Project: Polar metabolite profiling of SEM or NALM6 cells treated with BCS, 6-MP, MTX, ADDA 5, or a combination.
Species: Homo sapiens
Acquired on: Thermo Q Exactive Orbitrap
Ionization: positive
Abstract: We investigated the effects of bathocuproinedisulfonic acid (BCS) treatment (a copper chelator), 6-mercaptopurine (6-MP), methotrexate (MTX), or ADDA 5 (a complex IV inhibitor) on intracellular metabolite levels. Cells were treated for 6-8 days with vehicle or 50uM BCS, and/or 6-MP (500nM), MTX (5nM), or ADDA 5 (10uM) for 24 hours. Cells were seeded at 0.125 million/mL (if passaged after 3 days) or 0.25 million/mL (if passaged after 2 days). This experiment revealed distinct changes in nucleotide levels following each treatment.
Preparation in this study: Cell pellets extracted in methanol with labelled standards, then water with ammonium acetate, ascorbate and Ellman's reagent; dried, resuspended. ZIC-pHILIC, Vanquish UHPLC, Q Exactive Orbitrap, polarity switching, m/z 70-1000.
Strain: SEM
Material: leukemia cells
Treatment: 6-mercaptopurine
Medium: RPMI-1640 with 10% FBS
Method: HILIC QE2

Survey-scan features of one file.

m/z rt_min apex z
157.013 10.40 3.9e5 -
209.077 10.40 3.8e5 -
433.108 10.40 3.7e5 -
360.113 10.40 3.6e5 -
365.118 10.40 3.6e5 -
129.018 10.40 3.4e5 -
175.024 10.40 3.2e5 -
214.035 10.40 2.7e5 -
113.023 10.40 2.6e5 -
757.086 10.40 2.5e5 -
235.056 10.40 2.4e5 -
451.050 10.40 2.3e5 -
126.019 10.40 2.2e5 -
425.053 10.40 2.2e5 -
447.070 10.40 2.2e5 -
223.092 10.40 2.0e5 -
268.045 10.40 2.0e5 -
299.087 10.40 2.0e5 -
216.050 10.40 1.9e5 -
197.056 10.40 1.9e5 -
311.108 10.40 1.9e5 -
392.118 10.40 1.8e5 -
146.980 10.40 1.7e5 -
281.097 10.40 1.5e5 -
461.103 10.40 1.5e5 -
387.103 10.40 1.5e5 -
156.029 10.43 8.7e5 -
128.034 10.43 8.5e5 -
224.076 10.43 7.9e5 -
258.060 10.43 7.8e5 -
173.056 10.43 6.8e5 -
146.045 10.43 6.0e5 -
344.058 10.43 5.7e5 -
215.016 10.43 5.1e5 -
235.092 10.43 4.0e5 -
361.087 10.43 3.7e5 -
309.092 10.43 3.6e5 -
132.029 10.43 3.4e5 -
188.055 10.43 3.1e5 -
419.093 10.43 2.6e5 -
379.097 10.43 2.6e5 -
491.090 10.43 2.5e5 -
423.124 10.43 2.2e5 -
100.039 10.43 2.0e5 -
393.113 10.43 2.0e5 -
373.087 10.43 1.8e5 -
272.076 10.43 1.7e5 -
167.045 10.43 1.7e5 -
330.092 10.43 1.6e5 -
170.045 10.43 1.5e5 -
375.103 10.43 1.5e5 -
533.146 10.43 1.5e5 -
388.086 10.43 1.5e5 -
118.050 10.43 1.4e5 -
437.104 10.43 1.4e5 -
338.119 10.45 8.3e5 -
351.043 10.45 7.8e5 -
290.086 10.45 5.4e5 -
307.077 10.45 5.3e5 -
236.124 10.45 3.9e5 -
305.050 10.45 3.8e5 -
286.055 10.45 3.7e5 -
277.066 10.45 3.1e5 -
197.045 10.45 2.8e5 -
433.039 10.45 2.6e5 -
364.087 10.45 2.5e5 -
187.071 10.45 2.5e5 -
231.061 10.45 2.5e5 -
359.108 10.45 2.5e5 -
186.062 10.45 2.3e5 -
378.103 10.45 2.2e5 -
348.070 10.45 2.1e5 -
460.119 10.45 2.1e5 -
349.135 10.45 2.1e5 -
137.046 10.45 2.0e5 -
315.082 10.45 1.9e5 -
310.124 10.45 1.9e5 -
229.082 10.45 1.8e5 -
141.041 10.45 1.8e5 -
388.048 10.45 1.8e5 -
306.263 10.45 1.7e5 -
381.113 10.45 1.7e5 -
110.024 10.45 1.7e5 -
323.060 10.45 1.7e5 -
788.614 10.45 1.6e5 -
169.061 10.45 1.4e5 -
320.098 10.45 1.3e5 -
307.065 10.45 1.2e5 -
249.108 10.48 1.1e6 -
324.092 10.48 1.1e6 -
304.066 10.48 1.1e6 -
216.087 10.48 9.7e5 -
260.076 10.48 9.2e5 -
164.055 10.48 9.1e5 -
407.042 10.48 9.0e5 -
133.061 10.48 8.5e5 -
251.087 10.48 8.2e5 -
203.066 10.48 8.2e5 -
112.039 10.48 8.2e5 -
340.087 10.48 8.1e5 -
131.034 10.48 7.8e5 -
277.103 10.48 7.4e5 -
285.071 10.48 7.0e5 -
233.076 10.48 6.1e5 -
247.092 10.48 5.6e5 -
289.055 10.48 5.2e5 -
446.093 10.48 4.2e5 -
195.076 10.48 3.8e5 -
155.045 10.48 3.8e5 -
185.056 10.48 3.6e5 -
358.097 10.48 3.6e5 -
452.103 10.48 3.6e5 -
217.082 10.48 3.3e5 -
177.066 10.48 3.3e5 -
386.119 10.48 3.3e5 -
335.097 10.48 3.0e5 -
415.097 10.48 2.9e5 -
202.071 10.48 2.8e5 -
200.056 10.48 2.8e5 -
192.087 10.48 2.7e5 -
410.073 10.48 2.6e5 -
469.130 10.48 2.5e5 -
366.084 10.48 2.4e5 -
153.066 10.48 2.3e5 -
201.087 10.48 2.1e5 -
137.071 10.48 1.8e5 -
230.113 10.48 1.7e5 -
312.092 10.48 1.6e5 -
243.050 10.48 1.6e5 -
167.034 10.48 1.6e5 -
163.133 10.48 1.6e5 -
436.107 10.48 1.4e5 -
219.057 10.48 1.2e5 -
354.102 10.50 5.7e5 -
140.034 10.50 3.9e5 -
290.050 10.50 2.5e5 -
394.108 10.50 2.3e5 -
227.066 10.50 2.1e5 -
90.055 10.50 1.9e5 -
406.038 10.50 1.9e5 -
284.097 10.50 1.9e5 -
345.043 10.50 1.9e5 -
267.061 10.50 1.9e5 -
496.093 10.50 1.8e5 -
225.072 10.50 1.7e5 -
206.066 10.53 9.4e5 -
248.124 10.53 7.5e5 -
273.071 10.53 7.2e5 -
415.119 10.53 5.0e5 -
186.040 10.53 4.7e5 -
350.119 10.53 4.7e5 -
242.066 10.53 4.6e5 -
154.050 10.53 3.8e5 -
160.060 10.53 3.8e5 -
333.064 10.53 3.1e5 -
169.013 10.53 2.9e5 -
408.113 10.53 2.9e5 -
449.090 10.53 2.1e5 -
426.124 10.53 2.1e5 -
663.453 10.53 1.7e5 -
345.092 10.53 1.7e5 -
193.082 10.53 1.4e5 -
300.071 10.53 1.4e5 -
191.164 10.53 1.4e5 -
168.029 10.55 1.1e6 -
226.056 10.55 9.6e5 -
367.098 10.55 7.7e5 -
221.077 10.55 6.9e5 -
158.045 10.55 6.9e5 -
363.054 10.55 5.3e5 -
314.050 10.55 3.2e5 -
405.113 10.55 3.0e5 -
262.103 10.55 2.8e5 -
182.045 10.55 2.7e5 -
560.136 10.55 2.4e5 -
232.043 10.55 1.8e5 -
255.061 10.55 1.7e5 -
433.331 10.55 1.4e5 -
270.060 10.55 1.3e5 -
449.034 10.55 1.1e5 -
342.102 10.55 1.1e5 -
337.135 10.55 1.0e5 -
247.056 10.58 3.6e5 -
141.018 10.58 3.6e5 -
353.107 10.58 2.5e5 -
607.101 10.58 2.4e5 -
187.021 10.58 1.9e5 -
246.985 10.58 1.9e5 -
161.096 10.58 1.7e5 -
355.097 10.58 1.6e5 -
190.107 10.58 1.2e5 -
288.071 10.60 6.4e5 -
391.067 10.60 3.5e5 -
571.125 10.60 2.5e5 -
171.040 10.60 2.4e5 -
218.077 10.60 2.3e5 -
439.020 10.60 2.0e5 -
392.082 10.60 1.9e5 -
317.061 10.60 1.9e5 -
377.118 10.60 1.8e5 -
